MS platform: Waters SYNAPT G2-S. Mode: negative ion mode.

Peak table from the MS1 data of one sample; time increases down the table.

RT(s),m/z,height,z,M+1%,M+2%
92,365.886,2.2e2,-,-,-
93,195.907,2.8e2,-,-,-
93,718.855,2.6e2,-,-,-
93,262.893,2.5e2,-,-,-
93,702.783,2.4e2,-,-,-
94,612.812,2.5e2,-,-,-
94,790.814,2.4e2,-,-,-
94,186.873,2.3e2,-,-,-
95,172.958,4.1e2,-,-,-
95,160.892,2.1e2,-,-,-
96,508.874,3.1e2,-,-,-
96,258.918,2.9e2,-,-,-
96,598.851,2.5e2,-,-,-
96,368.890,2.5e2,-,-,-
96,150.938,2.4e2,-,-,-
96,384.874,2.3e2,-,-,-
98,372.900,3.3e2,-,-,-
98,496.887,3.2e2,-,-,-
98,596.846,2.8e2,-,-,-
99,602.826,5.5e2,-,-,-
99,397.859,4.2e2,-,-,-
99,476.839,3.3e2,-,-,-
99,544.828,2.2e2,-,-,-
99,594.848,2.1e2,-,-,-
101,398.902,3.3e2,-,-,-
101,686.771,2.7e2,-,-,-
101,488.894,2.3e2,-,-,-
101,118.966,2.2e2,-,-,-
102,660.861,3.8e2,-,-,-
102,461.802,2.4e2,-,-,-
102,282.252,2.2e2,-,-,-
103,262.853,2.9e2,-,-,-
103,244.879,2.7e2,-,-,-
104,316.885,3.6e2,-,-,-
104,362.852,3.3e2,-,-,-
104,331.881,2.3e2,-,-,-
104,245.042,2.2e2,-,-,-
105,360.910,5.2e2,-,-,-
105,379.921,2.7e2,-,-,-
106,444.865,5.5e2,-,-,-
106,303.846,5.0e2,-,-,-
106,176.929,3.3e2,-,-,-
106,385.939,3.1e2,-,-,-
106,329.870,2.7e2,-,-,-
106,279.856,2.3e2,-,-,-
107,322.904,6.0e2,-,-,-
108,592.873,6.6e2,-,-,-
108,566.810,3.6e2,-,-,-
108,261.890,2.4e2,-,-,-
108,376.906,2.3e2,-,-,-
108,806.791,2.3e2,-,-,-
108,582.780,2.1e2,-,-,-
109,160.893,3.9e2,-,-,-
109,570.888,2.3e2,-,-,-
110,390.891,4.9e2,-,-,-
110,428.900,4.5e2,-,-,-
110,558.793,2.2e2,-,-,-
110,214.914,2.1e2,-,-,-
112,340.864,3.5e2,-,-,-
112,664.797,3.1e2,-,-,-
112,716.741,2.7e2,-,-,-
112,317.880,2.6e2,-,-,-
113,330.914,3.9e2,-,-,-
113,596.848,3.7e2,-,-,-
113,452.860,3.0e2,-,-,-
113,738.806,2.4e2,-,-,-
114,239.903,9.2e2,-,-,-
114,340.871,3.6e2,-,-,-
114,237.872,3.3e2,-,-,-
114,494.910,2.5e2,-,-,-
114,349.852,2.3e2,-,-,-
114,316.886,2.3e2,-,-,-
114,241.884,2.2e2,-,-,-
115,306.918,3.6e2,-,-,-
115,256.910,3.1e2,-,-,-
116,248.899,4.6e2,-,-,-
116,618.829,4.1e2,-,-,-
116,426.924,3.4e2,-,-,-
116,238.870,3.3e2,-,-,-
116,491.801,2.5e2,-,-,-
116,320.886,2.3e2,-,-,-
116,543.820,2.3e2,-,-,-
116,520.851,2.2e2,-,-,-
117,407.848,5.0e2,-,-,-
117,580.838,3.6e2,-,-,-
117,421.810,3.6e2,-,-,-
117,290.888,3.2e2,-,-,-
117,329.873,2.9e2,-,-,-
117,686.811,2.7e2,-,-,-
118,458.879,4.2e2,-,-,-
118,102.949,3.6e2,-,-,-
118,195.907,3.2e2,-,-,-
118,227.885,3.2e2,-,-,-
118,576.862,2.7e2,-,-,-
118,246.920,2.6e2,-,-,-
119,430.839,6.4e2,-,-,-
119,718.852,2.8e2,-,-,-
119,234.872,2.7e2,-,-,-
120,460.867,3.9e2,-,-,-
120,358.935,2.4e2,-,-,-
120,332.881,2.3e2,-,-,-
121,240.870,4.4e2,-,-,-
121,502.902,3.3e2,-,-,-
121,244.878,3.1e2,-,-,-
121,508.874,2.6e2,-,-,-
121,372.902,2.5e2,-,-,-
121,738.795,2.4e2,-,-,-
123,222.961,2.7e2,-,-,-
123,292.986,2.6e2,-,-,-
123,466.881,2.3e2,-,-,-
124,390.894,5.0e2,-,-,-
124,322.864,4.8e2,-,-,-
124,435.857,3.8e2,-,-,-
124,341.865,3.6e2,-,-,-
124,244.882,3.3e2,-,-,-
124,250.964,2.4e2,-,-,-
124,239.871,2.1e2,-,-,-
125,254.917,1.1e3,-,-,-
125,592.880,3.0e2,-,-,-
125,720.756,2.2e2,-,-,-
126,321.858,6.5e2,-,-,-
126,324.899,2.7e2,-,-,-
127,152.918,2.5e2,-,-,-
127,297.901,2.3e2,-,-,-
127,566.817,2.3e2,-,-,-
128,162.893,5.0e2,-,-,-
128,594.856,3.2e2,-,-,-
128,520.851,3.1e2,-,-,-
128,489.800,2.7e2,-,-,-
128,181.977,2.2e2,-,-,-
129,244.887,7.8e2,-,-,-
129,452.866,2.7e2,-,-,-
129,160.923,2.6e2,-,-,-
129,316.889,2.3e2,-,-,-
129,187.006,2.3e2,-,-,-
130,178.933,5.6e2,-,-,-
130,306.920,4.0e2,-,-,-
130,352.920,3.6e2,-,-,-
130,490.801,2.3e2,-,-,-
130,241.885,2.2e2,-,-,-
130,447.841,2.1e2,-,-,-
131,722.830,3.8e2,-,-,-
131,385.874,3.4e2,-,-,-
131,534.875,3.2e2,-,-,-
131,728.851,3.1e2,-,-,-
131,670.807,3.1e2,-,-,-
131,431.838,2.7e2,-,-,-
131,536.882,2.3e2,-,-,-
132,151.924,3.5e2,-,-,-
132,322.857,3.2e2,-,-,-
132,243.947,2.7e2,-,-,-
132,323.854,2.2e2,-,-,-
134,385.937,2.6e2,-,-,-
135,526.865,4.3e2,-,-,-
135,240.930,2.3e2,-,-,-
136,196.921,4.1e2,-,-,-
136,176.960,2.5e2,-,-,-
137,180.912,3.1e2,-,-,-
137,451.884,2.6e2,-,-,-
138,340.868,5.1e2,-,-,-
138,308.099,4.1e2,-,-,-
138,550.842,3.6e2,-,-,-
138,434.910,3.3e2,-,-,-
138,521.915,2.9e2,1,45,-
138,291.884,2.2e2,-,-,-
139,308.916,2.8e2,-,-,-
139,722.824,2.7e2,-,-,-
139,168.989,2.2e2,-,-,-
139,754.802,2.2e2,-,-,-
140,528.859,3.6e2,-,-,-
140,227.884,3.0e2,-,-,-
140,618.822,2.9e2,-,-,-
140,351.252,2.1e2,-,-,-
141,290.886,5.3e2,-,-,-
141,544.825,2.6e2,-,-,-
142,489.805,2.6e2,-,-,-
143,592.873,4.9e2,-,-,-
143,317.951,4.7e2,-,-,-
143,465.846,3.8e2,-,-,-
143,216.944,2.7e2,-,-,-
143,286.845,2.5e2,-,-,-
145,435.856,4.7e2,-,-,-
145,358.874,3.4e2,-,-,-
145,244.879,3.4e2,-,-,-
145,476.842,2.9e2,-,-,-
145,452.861,2.1e2,-,-,-
145,218.983,2.1e2,-,-,-
146,526.869,2.8e2,-,-,-
147,434.917,5.1e2,-,-,-
147,444.866,4.9e2,-,-,-
147,557.790,4.0e2,-,-,-
147,358.936,2.9e2,-,-,-
148,362.853,3.5e2,-,-,-
148,164.896,3.0e2,-,-,-
148,439.818,2.3e2,-,-,-
149,157.012,3.7e2,-,-,-
149,145.931,3.0e2,-,-,-
149,89.025,2.8e2,-,-,-
149,644.849,2.4e2,-,-,-
150,244.888,7.8e2,-,-,-
150,341.863,3.1e2,-,-,-
150,239.872,2.9e2,-,-,-
150,238.870,2.9e2,-,-,-
150,634.804,2.7e2,-,-,-
150,533.836,2.4e2,-,-,-
150,250.965,2.3e2,-,-,-
151,234.871,3.4e2,-,-,-
151,498.828,3.1e2,-,-,-
151,580.837,2.9e2,-,-,-
151,461.803,2.4e2,-,-,-
151,576.861,2.3e2,-,-,-
151,368.892,2.2e2,-,-,-
151,320.924,2.2e2,-,-,-
152,186.930,1.1e3,-,-,-
152,421.807,3.4e2,-,-,-
152,497.818,3.4e2,-,-,-
152,262.927,2.7e2,-,-,-
152,360.974,2.2e2,-,-,-
153,195.912,5.6e2,-,-,-
153,592.877,3.8e2,-,-,-
153,245.877,3.0e2,-,-,-
153,376.907,2.8e2,-,-,-
153,261.890,2.6e2,-,-,-
153,329.870,2.5e2,-,-,-
154,475.832,3.0e2,-,-,-
154,252.938,2.3e2,-,-,-
154,379.919,2.2e2,-,-,-
154,536.881,2.1e2,-,-,-
154,462.872,2.1e2,-,-,-
156,507.808,3.7e2,-,-,-
156,324.898,3.1e2,-,-,-
156,596.846,2.9e2,-,-,-
156,367.864,2.6e2,-,-,-
157,442.891,2.8e2,-,-,-
157,702.780,2.6e2,-,-,-
157,488.891,2.4e2,-,-,-
157,536.840,2.2e2,-,-,-
158,397.860,4.2e2,-,-,-
158,718.853,3.3e2,-,-,-
158,258.915,3.1e2,-,-,-
158,492.807,2.2e2,-,-,-
159,466.889,3.8e2,-,-,-
159,566.819,3.8e2,-,-,-
159,465.847,2.4e2,-,-,-
159,160.923,2.3e2,-,-,-
159,89.025,2.2e2,-,-,-
159,384.874,2.2e2,-,-,-
159,796.832,2.1e2,-,-,-
161,322.905,6.3e2,-,-,-
161,308.892,3.6e2,-,-,-
161,475.835,3.5e2,-,-,-
161,341.867,3.4e2,-,-,-
161,292.890,2.9e2,-,-,-
161,460.839,2.7e2,-,-,-
161,317.880,2.4e2,-,-,-
161,225.870,2.2e2,-,-,-
162,290.891,2.7e2,-,-,-
162,232.921,2.5e2,-,-,-
163,399.869,2.5e2,-,-,-
163,648.826,2.4e2,-,-,-
163,718.754,2.2e2,-,-,-
164,246.920,2.6e2,-,-,-
164,279.858,2.5e2,-,-,-
165,397.858,4.6e2,-,-,-
165,214.913,3.7e2,-,-,-
165,439.821,2.4e2,-,-,-
167,245.878,3.6e2,-,-,-
167,447.907,2.3e2,-,-,-
167,316.886,2.2e2,-,-,-
168,388.912,3.6e2,-,-,-
168,496.885,2.8e2,-,-,-
168,510.881,2.6e2,-,-,-
169,240.929,3.4e2,-,-,-
169,352.919,3.0e2,-,-,-
169,434.908,2.4e2,-,-,-
170,329.873,3.5e2,-,-,-
170,612.815,2.7e2,-,-,-
170,152.917,2.5e2,-,-,-
170,664.836,2.4e2,-,-,-
171,240.910,5.9e2,-,-,-
171,318.952,2.4e2,-,-,-
171,344.937,2.3e2,-,-,-
171,624.846,2.2e2,-,-,-
171,234.873,2.1e2,-,-,-
172,602.825,4.5e2,-,-,-
172,104.954,2.3e2,-,-,-
172,246.922,2.3e2,-,-,-
172,341.863,2.2e2,-,-,-
173,227.883,2.9e2,-,-,-
173,489.804,2.8e2,-,-,-
173,308.917,2.3e2,-,-,-
174,321.857,7.6e2,-,-,-
174,792.856,3.0e2,-,-,-
174,254.906,2.5e2,-,-,-
175,352.921,4.2e2,-,-,-
175,284.932,4.1e2,-,-,-
175,444.862,3.7e2,-,-,-
175,686.814,3.1e2,-,-,-
175,317.882,2.8e2,-,-,-
175,230.954,2.2e2,-,-,-
176,521.912,2.5e2,-,-,-
176,447.841,2.4e2,-,-,-
176,451.884,2.1e2,-,-,-
178,291.884,3.1e2,-,-,-
179,376.883,3.8e2,-,-,-
179,728.846,2.9e2,-,-,-
179,317.880,2.6e2,-,-,-
179,589.902,2.6e2,-,-,-
179,442.891,2.4e2,-,-,-
180,722.833,3.7e2,-,-,-
180,292.987,3.7e2,-,-,-
180,362.852,2.5e2,-,-,-
180,297.900,2.4e2,-,-,-
180,544.830,2.2e2,-,-,-
181,550.848,2.4e2,-,-,-
182,526.866,3.2e2,-,-,-
182,244.879,3.1e2,-,-,-
182,320.886,2.7e2,-,-,-
182,610.808,2.7e2,-,-,-
182,132.928,2.1e2,-,-,-
183,754.798,3.4e2,-,-,-
183,114.990,2.7e2,-,-,-
184,465.848,2.9e2,-,-,-
184,634.798,2.5e2,-,-,-
184,384.875,2.4e2,-,-,-
186,426.926,3.8e2,-,-,-
186,190.928,3.6e2,-,-,-
186,416.896,2.3e2,-,-,-
187,670.816,3.3e2,-,-,-
187,284.268,2.6e2,-,-,-
187,452.863,2.3e2,-,-,-
187,496.889,2.3e2,-,-,-
189,596.846,3.6e2,-,-,-
189,102.971,3.3e2,-,-,-
189,256.912,3.1e2,-,-,-
189,160.923,3.1e2,-,-,-
189,596.810,2.7e2,-,-,-
189,316.887,2.5e2,-,-,-
189,594.859,2.5e2,-,-,-
189,329.872,2.5e2,-,-,-
189,160.976,2.5e2,-,-,-
189,379.854,2.3e2,-,-,-
189,488.891,2.2e2,-,-,-
190,660.861,4.0e2,-,-,-
190,376.905,2.9e2,-,-,-
190,680.801,2.9e2,-,-,-
190,528.825,2.5e2,-,-,-
190,246.920,2.5e2,-,-,-
190,663.788,2.4e2,-,-,-
190,324.897,2.3e2,-,-,-
190,436.852,2.1e2,-,-,-
191,317.951,5.0e2,-,-,-
191,344.935,3.3e2,-,-,-
191,341.864,2.2e2,-,-,-
191,379.920,2.1e2,-,-,-
192,650.871,4.7e2,-,-,-
192,602.826,4.4e2,-,-,-
192,352.918,3.9e2,-,-,-
192,421.810,3.4e2,-,-,-
192,390.896,2.9e2,-,-,-
192,578.868,2.8e2,-,-,-
192,461.803,2.4e2,-,-,-
192,543.824,2.4e2,-,-,-
192,323.220,2.3e2,-,-,-
192,858.803,2.1e2,-,-,-
193,167.919,4.1e2,-,-,-
193,279.856,3.9e2,-,-,-
193,196.921,2.9e2,-,-,-
193,664.829,2.5e2,-,-,-
194,245.895,2.5e2,-,-,-
194,318.953,2.5e2,-,-,-
194,557.788,2.3e2,-,-,-
194,241.885,2.1e2,-,-,-
195,222.961,3.0e2,-,-,-
195,498.823,3.0e2,-,-,-
195,792.854,2.6e2,-,-,-
196,442.895,3.0e2,-,-,-
196,792.858,2.3e2,-,-,-
197,171.012,5.2e2,-,-,-
197,376.880,3.4e2,-,-,-
197,165.903,2.9e2,-,-,-
198,258.916,3.9e2,-,-,-
198,237.873,3.2e2,-,-,-
198,429.831,3.0e2,-,-,-
198,157.013,3.0e2,-,-,-
198,274.882,2.7e2,-,-,-
198,317.880,2.2e2,-,-,-
200,534.840,6.4e2,-,-,-
200,460.871,4.2e2,-,-,-
200,262.926,3.9e2,-,-,-
200,512.855,3.7e2,-,-,-
200,408.853,2.6e2,-,-,-
200,286.844,2.4e2,-,-,-
201,292.926,9.2e2,-,-,-
201,580.841,4.4e2,-,-,-
201,322.858,3.0e2,-,-,-
201,300.901,2.6e2,-,-,-
201,754.799,2.3e2,-,-,-
202,168.989,7.6e2,-,-,-
202,390.891,5.5e2,-,-,-
